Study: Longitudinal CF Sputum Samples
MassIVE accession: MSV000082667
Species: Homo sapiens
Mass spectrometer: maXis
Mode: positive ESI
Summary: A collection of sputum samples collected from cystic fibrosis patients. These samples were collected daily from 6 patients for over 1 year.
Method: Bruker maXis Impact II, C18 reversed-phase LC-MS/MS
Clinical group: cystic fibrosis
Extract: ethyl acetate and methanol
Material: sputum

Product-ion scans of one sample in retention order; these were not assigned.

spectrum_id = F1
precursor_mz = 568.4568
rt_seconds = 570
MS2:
- 104.1058 : 42
- 123.1209 : 20
- 184.0755 : 18
- 282.2797 : 32
- 310.3112 : 50
- 311.3049 : 37
- 368.3514 : 100
- 370.3692 : 16
- 527.3431 : 21
- 568.4495 : 24

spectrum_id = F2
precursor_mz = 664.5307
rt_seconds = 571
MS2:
- 184.0746 : 100
- 185.0764 : 14
- 262.2473 : 8
- 264.2622 : 7
- 311.2929 : 6
- 325.1255 : 7
- 334.2352 : 11
- 383.1625 : 7
- 386.3520 : 6
- 524.4853 : 8

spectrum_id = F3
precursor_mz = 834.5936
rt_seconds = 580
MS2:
- 184.0732 : 45
- 236.2362 : 33
- 237.2393 : 8
- 264.2690 : 32
- 282.2761 : 9
- 474.4651 : 18
- 492.4756 : 100
- 493.4795 : 32
- 816.5789 : 17
- 832.5839 : 9

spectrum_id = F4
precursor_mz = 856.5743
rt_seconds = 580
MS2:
- 86.0988 : 3
- 184.0741 : 58
- 185.0790 : 6
- 513.2366 : 3
- 674.5244 : 4
- 797.4940 : 5
- 801.5613 : 4
- 852.6763 : 3
- 853.7236 : 4
- 856.5748 : 100

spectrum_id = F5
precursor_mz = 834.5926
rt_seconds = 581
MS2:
- 184.0729 : 87
- 236.2371 : 75
- 237.2389 : 14
- 254.2457 : 12
- 264.2676 : 68
- 265.2700 : 11
- 474.4635 : 24
- 492.4756 : 100
- 493.4784 : 43
- 816.5822 : 19

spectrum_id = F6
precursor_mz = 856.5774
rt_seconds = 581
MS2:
- 184.0733 : 86
- 185.0779 : 17
- 673.5140 : 7
- 691.5463 : 5
- 795.4855 : 8
- 798.5004 : 5
- 800.5334 : 6
- 853.6735 : 5
- 854.5718 : 10
- 856.5763 : 100

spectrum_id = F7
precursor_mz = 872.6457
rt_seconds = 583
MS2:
- 184.0726 : 100
- 185.0758 : 8
- 687.5606 : 6
- 693.9532 : 5
- 747.5416 : 5
- 812.5521 : 5
- 813.5717 : 16
- 814.5761 : 6
- 816.5866 : 6
- 870.6040 : 5

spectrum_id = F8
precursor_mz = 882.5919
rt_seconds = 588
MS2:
- 123.1290 : 4
- 184.0734 : 44
- 411.3320 : 5
- 423.0523 : 4
- 757.5046 : 4
- 768.5604 : 4
- 878.6878 : 4
- 879.5115 : 4
- 879.6618 : 3
- 882.5935 : 100

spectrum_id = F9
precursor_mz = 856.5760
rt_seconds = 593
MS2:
- 146.9797 : 10
- 184.0732 : 100
- 185.0772 : 16
- 262.2491 : 48
- 264.2698 : 11
- 518.4895 : 39
- 519.5015 : 10
- 842.6042 : 18
- 853.5784 : 11
- 854.5969 : 17

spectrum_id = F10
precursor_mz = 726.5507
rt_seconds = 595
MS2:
- 184.0739 : 58
- 339.2847 : 35
- 361.2730 : 100
- 362.2750 : 26
- 364.2608 : 27
- 542.4889 : 85
- 543.4927 : 34
- 666.4814 : 91
- 667.4827 : 39
- 726.5543 : 28

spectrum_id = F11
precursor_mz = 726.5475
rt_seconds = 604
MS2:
- 184.0733 : 100
- 337.2728 : 59
- 339.2886 : 59
- 361.2711 : 63
- 542.4896 : 73
- 543.4918 : 28
- 585.5194 : 50
- 666.4831 : 75
- 667.4835 : 24
- 726.5508 : 30

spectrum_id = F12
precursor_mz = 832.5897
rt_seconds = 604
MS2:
- 146.9829 : 6
- 184.0730 : 100
- 185.0750 : 5
- 361.2731 : 6
- 649.5148 : 10
- 650.5150 : 7
- 773.4893 : 9
- 774.5086 : 8
- 830.5700 : 5
- 832.5817 : 17

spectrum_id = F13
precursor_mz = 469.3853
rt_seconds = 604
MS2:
- 85.0296 : 10
- 93.0716 : 7
- 175.1154 : 9
- 249.0648 : 5
- 265.0737 : 5
- 302.2482 : 4
- 368.3559 : 11
- 375.2904 : 4
- 379.3161 : 5
- 469.3853 : 100

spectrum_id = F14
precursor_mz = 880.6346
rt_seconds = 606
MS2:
- 184.0743 : 38
- 185.0753 : 8
- 318.2975 : 9
- 520.5165 : 11
- 538.5153 : 35
- 539.5271 : 12
- 556.5284 : 100
- 557.5328 : 35
- 876.6842 : 11
- 877.6633 : 6

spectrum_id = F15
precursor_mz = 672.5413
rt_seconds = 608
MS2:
- 184.0740 : 100
- 236.2380 : 16
- 264.2696 : 13
- 507.4132 : 5
- 669.5281 : 6
- 670.5301 : 5

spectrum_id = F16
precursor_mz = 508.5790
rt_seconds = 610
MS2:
- 97.0986 : 5
- 181.1730 : 6
- 221.1180 : 5
- 256.2644 : 16
- 257.3017 : 4
- 283.2610 : 7
- 285.3373 : 6
- 310.3196 : 4
- 351.1617 : 6
- 508.5818 : 100

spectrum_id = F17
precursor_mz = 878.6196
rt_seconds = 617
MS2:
- 184.0743 : 100
- 264.2626 : 21
- 506.4923 : 21
- 518.4935 : 49
- 519.4911 : 27
- 536.5018 : 55
- 537.5051 : 26
- 698.5552 : 12
- 861.6044 : 15
- 876.6847 : 23

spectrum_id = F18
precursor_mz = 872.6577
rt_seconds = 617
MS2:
- 146.9792 : 10
- 149.1367 : 10
- 184.0743 : 100
- 264.2638 : 11
- 804.5428 : 14
- 810.6050 : 8
- 811.5588 : 15
- 813.5752 : 12
- 814.5938 : 9
- 870.6374 : 30

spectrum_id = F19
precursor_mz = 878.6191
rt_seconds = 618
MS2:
- 184.0733 : 100
- 264.2720 : 21
- 272.2562 : 9
- 518.4926 : 27
- 519.5021 : 10
- 520.4962 : 10
- 536.4996 : 55
- 698.5553 : 12
- 860.6138 : 8
- 876.6833 : 12

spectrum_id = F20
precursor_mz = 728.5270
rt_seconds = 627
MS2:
- 146.9808 : 21
- 184.0726 : 100
- 337.2728 : 29
- 339.2867 : 40
- 523.4695 : 12
- 542.4879 : 10
- 545.4520 : 18
- 585.5197 : 14
- 669.4484 : 15
- 728.5169 : 17

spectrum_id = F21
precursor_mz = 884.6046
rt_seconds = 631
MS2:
- 165.1339 : 9
- 184.0726 : 20
- 341.2600 : 6
- 392.2359 : 5
- 785.5701 : 5
- 826.6669 : 5
- 827.4766 : 5
- 884.6100 : 100

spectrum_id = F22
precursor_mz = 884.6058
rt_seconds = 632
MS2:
- 184.0730 : 11
- 389.3709 : 3
- 469.1995 : 2
- 699.5239 : 4
- 798.4272 : 3
- 818.6182 : 3
- 821.4783 : 3
- 882.1203 : 3
- 882.7363 : 3
- 884.6044 : 100

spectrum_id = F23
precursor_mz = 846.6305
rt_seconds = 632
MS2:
- 184.0737 : 100
- 185.0795 : 11
- 197.2295 : 4
- 785.5461 : 5
- 787.5643 : 10
- 788.5526 : 5
- 789.5595 : 6
- 789.6144 : 4
- 843.6075 : 6
- 846.6367 : 16

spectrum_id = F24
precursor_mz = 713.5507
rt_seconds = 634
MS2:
- 121.0917 : 6
- 129.0565 : 7
- 184.0741 : 100
- 186.0707 : 10
- 189.1092 : 6
- 318.2937 : 7
- 459.3563 : 7
- 655.4845 : 8
- 710.6072 : 8
- 711.6215 : 9

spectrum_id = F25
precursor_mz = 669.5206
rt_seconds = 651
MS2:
- 184.0730 : 19
- 247.0175 : 15
- 283.2616 : 33
- 311.2896 : 50
- 339.2259 : 38
- 340.2279 : 19
- 416.2281 : 15
- 507.4173 : 44
- 654.5153 : 15
- 669.5173 : 100

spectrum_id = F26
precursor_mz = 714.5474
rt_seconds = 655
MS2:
- 81.0718 : 9
- 184.0739 : 100
- 185.0742 : 9
- 337.2709 : 7
- 379.2762 : 6
- 509.4988 : 8
- 574.4901 : 6
- 643.5590 : 8
- 655.4832 : 7
- 714.5531 : 14

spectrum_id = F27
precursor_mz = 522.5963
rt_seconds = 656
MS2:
- 111.1169 : 7
- 154.0858 : 6
- 166.9892 : 6
- 184.0749 : 6
- 265.2740 : 8
- 270.3189 : 6
- 280.2658 : 11
- 298.3546 : 6
- 425.4126 : 6
- 522.5959 : 100

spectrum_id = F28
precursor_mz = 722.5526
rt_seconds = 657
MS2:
- 184.0728 : 100
- 185.0760 : 4
- 722.5517 : 67

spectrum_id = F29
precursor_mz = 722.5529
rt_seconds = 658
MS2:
- 184.0729 : 100
- 185.0746 : 6
- 720.5856 : 5
- 722.5538 : 72

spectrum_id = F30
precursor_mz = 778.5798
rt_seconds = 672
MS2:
- 146.9824 : 67
- 164.9918 : 9
- 184.0728 : 100
- 185.0747 : 10
- 575.5037 : 12
- 577.5225 : 13
- 597.4847 : 27
- 599.4999 : 41
- 721.4802 : 28
- 723.4924 : 42

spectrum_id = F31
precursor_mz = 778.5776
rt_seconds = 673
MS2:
- 146.9819 : 51
- 184.0724 : 100
- 185.0769 : 12
- 577.5124 : 9
- 597.4861 : 25
- 598.4902 : 10
- 599.5009 : 39
- 721.4794 : 27
- 722.4784 : 9
- 723.4980 : 22

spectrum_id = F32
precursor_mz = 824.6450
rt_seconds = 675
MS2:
- 184.0729 : 100
- 185.0773 : 7
- 574.4928 : 6
- 617.5734 : 6
- 756.5612 : 14
- 758.5526 : 5
- 763.5695 : 8
- 820.6194 : 6
- 822.6336 : 10
- 824.6555 : 8

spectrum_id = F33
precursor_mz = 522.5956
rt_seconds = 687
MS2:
- 171.0097 : 4
- 184.0739 : 8
- 240.2414 : 4
- 256.2611 : 6
- 263.2547 : 4
- 268.2987 : 25
- 271.3113 : 4
- 376.2170 : 4
- 506.5334 : 6
- 522.5969 : 100

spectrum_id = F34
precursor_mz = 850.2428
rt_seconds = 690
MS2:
- 146.9795 : 14
- 184.0705 : 100
- 355.0714 : 18
- 357.0687 : 11
- 359.0309 : 34
- 372.0913 : 16
- 723.4946 : 17
- 780.5431 : 18
- 782.5541 : 13
- 848.6489 : 13

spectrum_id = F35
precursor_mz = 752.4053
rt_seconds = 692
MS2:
- 146.9812 : 28
- 184.0718 : 22
- 551.5032 : 11
- 571.4723 : 7
- 573.4813 : 13
- 697.4781 : 19
- 709.3815 : 100
- 710.3834 : 50
- 711.3801 : 64
- 712.3829 : 29

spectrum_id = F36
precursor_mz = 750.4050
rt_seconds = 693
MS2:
- 184.0731 : 74
- 185.0778 : 8
- 361.2752 : 4
- 709.3782 : 100
- 710.3821 : 44
- 711.3785 : 52
- 712.3796 : 17
- 747.6111 : 4

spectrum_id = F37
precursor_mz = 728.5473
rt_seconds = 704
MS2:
- 92.0576 : 11
- 107.0858 : 8
- 146.9797 : 8
- 184.0750 : 100
- 277.2092 : 9
- 337.2648 : 16
- 338.2747 : 13
- 339.2917 : 25
- 340.2890 : 10
- 585.5333 : 14

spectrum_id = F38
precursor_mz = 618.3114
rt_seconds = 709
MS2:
- 315.0539 : 36
- 317.0541 : 11
- 333.0670 : 100
- 334.0675 : 25
- 335.0610 : 22
- 521.2273 : 83
- 522.2280 : 22
- 523.2250 : 42
- 524.2276 : 12
- 615.5827 : 15

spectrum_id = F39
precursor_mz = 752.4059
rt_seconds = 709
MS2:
- 184.0739 : 11
- 573.4810 : 6
- 613.5634 : 5
- 697.4763 : 6
- 709.3795 : 100
- 710.3837 : 46
- 711.3785 : 55
- 712.3812 : 22
- 713.3814 : 7
- 750.5310 : 5

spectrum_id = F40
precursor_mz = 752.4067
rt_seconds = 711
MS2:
- 146.9805 : 15
- 184.0734 : 25
- 551.5025 : 14
- 573.4821 : 12
- 697.4798 : 11
- 709.3779 : 100
- 710.3824 : 53
- 711.3807 : 60
- 712.3802 : 25
- 713.3853 : 10

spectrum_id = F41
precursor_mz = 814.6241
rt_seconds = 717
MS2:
- 146.9812 : 16
- 184.0713 : 100
- 627.5240 : 8
- 628.5323 : 13
- 629.5479 : 7
- 753.5358 : 15
- 810.6003 : 9
- 811.5995 : 13
- 812.6122 : 14
- 814.6259 : 14

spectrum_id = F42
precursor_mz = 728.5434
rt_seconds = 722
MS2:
- 146.9811 : 22
- 184.0737 : 100
- 264.2694 : 38
- 337.2733 : 18
- 339.2933 : 13
- 523.4739 : 17
- 542.4871 : 9
- 545.4521 : 16
- 668.4998 : 9
- 669.4413 : 16

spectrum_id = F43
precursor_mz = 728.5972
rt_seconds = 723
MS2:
- 146.9826 : 23
- 184.0725 : 100
- 264.2686 : 48
- 265.2725 : 11
- 337.2701 : 17
- 338.2731 : 10
- 543.4907 : 9
- 545.4501 : 11
- 548.5363 : 13
- 669.4455 : 7

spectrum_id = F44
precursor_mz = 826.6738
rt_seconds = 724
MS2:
- 184.0726 : 100
- 185.0726 : 13
- 697.4838 : 16
- 698.4747 : 11
- 756.5596 : 29
- 757.5560 : 23
- 765.4918 : 8
- 768.5889 : 9
- 822.5897 : 7
- 824.5583 : 9

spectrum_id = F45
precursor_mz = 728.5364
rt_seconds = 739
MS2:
- 146.9810 : 15
- 184.0733 : 100
- 185.0778 : 9
- 337.2744 : 16
- 339.2917 : 23
- 390.2697 : 7
- 542.4954 : 8
- 545.4590 : 13
- 668.4974 : 8
- 683.4945 : 7

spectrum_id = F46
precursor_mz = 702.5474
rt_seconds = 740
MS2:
- 184.0723 : 100
- 313.2702 : 4
- 337.2712 : 13
- 339.2869 : 22
- 364.2586 : 8
- 563.5530 : 4

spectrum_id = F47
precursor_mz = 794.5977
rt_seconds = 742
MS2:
- 146.9817 : 9
- 184.0726 : 100
- 185.0721 : 9
- 589.5680 : 8
- 733.5204 : 13
- 734.5167 : 7
- 735.5262 : 17
- 737.5333 : 11
- 792.5880 : 12
- 794.6000 : 16

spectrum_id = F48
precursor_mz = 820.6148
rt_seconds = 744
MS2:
- 146.9834 : 19
- 184.0740 : 100
- 185.0775 : 11
- 614.5727 : 11
- 754.5278 : 20
- 756.5444 : 34
- 759.5483 : 17
- 761.5460 : 15
- 762.5476 : 16
- 818.5786 : 10

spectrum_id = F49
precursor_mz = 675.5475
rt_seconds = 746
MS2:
- 104.1087 : 12
- 151.1456 : 10
- 173.1166 : 10
- 184.0741 : 100
- 185.0771 : 10
- 185.1257 : 7
- 511.4341 : 7
- 672.6171 : 7
- 672.9064 : 8
- 675.5550 : 11

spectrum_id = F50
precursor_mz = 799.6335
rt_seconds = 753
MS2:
- 184.0728 : 100
- 185.0752 : 11
- 739.4683 : 5
- 782.5761 : 4
- 796.6248 : 5
- 797.6197 : 4
- 797.6627 : 5
- 799.6325 : 6

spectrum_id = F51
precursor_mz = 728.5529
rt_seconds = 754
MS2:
- 123.1192 : 8
- 146.9821 : 14
- 184.0721 : 100
- 263.2355 : 10
- 337.2746 : 27
- 338.2789 : 11
- 339.2892 : 21
- 523.4623 : 9
- 545.4455 : 9
- 546.4483 : 8

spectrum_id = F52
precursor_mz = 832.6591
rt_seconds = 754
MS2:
- 184.0726 : 36
- 267.1625 : 10
- 407.2122 : 10
- 472.3542 : 9
- 560.5017 : 7
- 650.5699 : 13
- 775.5064 : 8
- 830.4696 : 10
- 830.5710 : 13
- 832.6566 : 100

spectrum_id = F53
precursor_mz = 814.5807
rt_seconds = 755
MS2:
- 146.9824 : 23
- 184.0740 : 100
- 264.2685 : 19
- 627.5246 : 15
- 752.5216 : 11
- 753.5416 : 11
- 755.4948 : 21
- 812.6041 : 13
- 812.6451 : 19
- 814.5714 : 14

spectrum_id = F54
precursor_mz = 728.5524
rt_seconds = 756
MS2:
- 107.0866 : 12
- 146.9814 : 26
- 184.0728 : 100
- 337.2740 : 29
- 338.2821 : 9
- 339.2881 : 16
- 544.4956 : 8
- 545.4501 : 18
- 669.4589 : 13
- 670.4408 : 9

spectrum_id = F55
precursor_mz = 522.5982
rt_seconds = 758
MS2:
- 173.0541 : 6
- 184.0759 : 8
- 212.1530 : 6
- 249.1517 : 7
- 264.2711 : 21
- 265.2674 : 8
- 270.3087 : 6
- 307.1565 : 6
- 365.2189 : 6
- 522.5963 : 100

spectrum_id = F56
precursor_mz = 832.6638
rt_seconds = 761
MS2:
- 146.9812 : 5
- 184.0734 : 19
- 231.1256 : 7
- 242.9446 : 5
- 460.3021 : 6
- 650.5941 : 8
- 703.8239 : 5
- 768.5978 : 5
- 774.5862 : 5
- 832.6648 : 100

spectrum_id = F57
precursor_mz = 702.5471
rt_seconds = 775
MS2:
- 184.0730 : 100
- 337.2740 : 11
- 339.2905 : 19
- 702.5463 : 4

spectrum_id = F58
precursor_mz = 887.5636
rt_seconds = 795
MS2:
- 184.0730 : 36
- 283.0165 : 48
- 284.0234 : 9
- 341.3047 : 34
- 625.5193 : 17
- 626.5276 : 9
- 627.5328 : 100
- 628.5345 : 39
- 629.5338 : 11
- 885.5438 : 14

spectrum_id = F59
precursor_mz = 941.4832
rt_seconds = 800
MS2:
- 341.3060 : 22
- 357.1684 : 13
- 359.1668 : 100
- 360.1711 : 33
- 495.1616 : 40
- 637.2317 : 18
- 699.4584 : 14
- 700.4678 : 14
- 780.4440 : 13
- 941.4817 : 23

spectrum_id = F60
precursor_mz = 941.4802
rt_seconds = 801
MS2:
- 341.3039 : 50
- 359.1677 : 100
- 360.1651 : 28
- 361.1694 : 24
- 495.1647 : 25
- 627.5354 : 27
- 637.2402 : 18
- 699.4655 : 27
- 779.4292 : 20
- 941.4859 : 18

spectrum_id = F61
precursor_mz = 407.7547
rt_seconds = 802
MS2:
- 184.0727 : 53
- 331.2172 : 50
- 333.1495 : 37
- 335.1717 : 57
- 337.2004 : 39
- 339.2268 : 40
- 347.1832 : 43
- 353.1775 : 52
- 355.1916 : 100
- 365.1997 : 38

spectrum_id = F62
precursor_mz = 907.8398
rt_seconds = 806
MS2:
- 184.0735 : 18
- 329.0548 : 17
- 426.2659 : 18
- 627.5310 : 100
- 628.5407 : 30
- 629.5338 : 28
- 736.3113 : 18
- 758.8392 : 18
- 828.8199 : 25
- 907.8406 : 95

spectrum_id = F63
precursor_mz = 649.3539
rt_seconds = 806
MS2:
- 86.0995 : 37
- 104.0543 : 20
- 173.1299 : 19
- 217.1353 : 100
- 233.1314 : 16
- 245.1365 : 18
- 560.2961 : 19
- 644.8528 : 19
- 646.7601 : 21
- 649.3575 : 18

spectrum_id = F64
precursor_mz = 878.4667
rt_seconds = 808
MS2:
- 548.3099 : 12
- 601.5144 : 14
- 603.5295 : 32
- 627.5394 : 20
- 814.1628 : 11
- 845.9153 : 11
- 875.1512 : 13
- 875.2607 : 13
- 875.3798 : 15
- 878.4708 : 100

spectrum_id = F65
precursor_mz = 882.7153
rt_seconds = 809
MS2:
- 217.1390 : 18
- 341.3098 : 16
- 468.7502 : 20
- 603.5446 : 17
- 627.5341 : 65
- 702.9633 : 18
- 878.7215 : 15
- 878.9647 : 23
- 880.4594 : 18
- 882.7178 : 100

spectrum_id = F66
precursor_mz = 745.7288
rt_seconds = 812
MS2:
- 110.0738 : 11
- 120.0791 : 13
- 129.1034 : 13
- 184.0730 : 100
- 432.7706 : 9
- 605.5452 : 21
- 606.5492 : 11
- 712.9169 : 9
- 719.9036 : 9
- 734.5965 : 9

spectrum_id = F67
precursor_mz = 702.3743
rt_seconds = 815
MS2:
- 136.0730 : 11
- 184.0724 : 100
- 267.1035 : 10
- 337.2735 : 16
- 339.2860 : 31
- 340.2858 : 17
- 364.2601 : 25
- 563.5372 : 14
- 604.7462 : 9
- 699.3611 : 12

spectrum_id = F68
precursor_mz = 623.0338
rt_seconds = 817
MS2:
- 110.0709 : 14
- 413.9677 : 16
- 415.9672 : 14
- 457.9792 : 16
- 475.9957 : 18
- 477.9822 : 19
- 540.0097 : 100
- 541.0019 : 14
- 558.0197 : 26
- 623.0283 : 99

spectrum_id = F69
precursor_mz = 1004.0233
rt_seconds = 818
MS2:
- 90.9781 : 10
- 364.1477 : 10
- 511.2426 : 10
- 524.2396 : 11
- 599.1509 : 10
- 794.4395 : 9
- 810.6412 : 12
- 943.9905 : 100
- 945.0023 : 19
- 960.3213 : 10
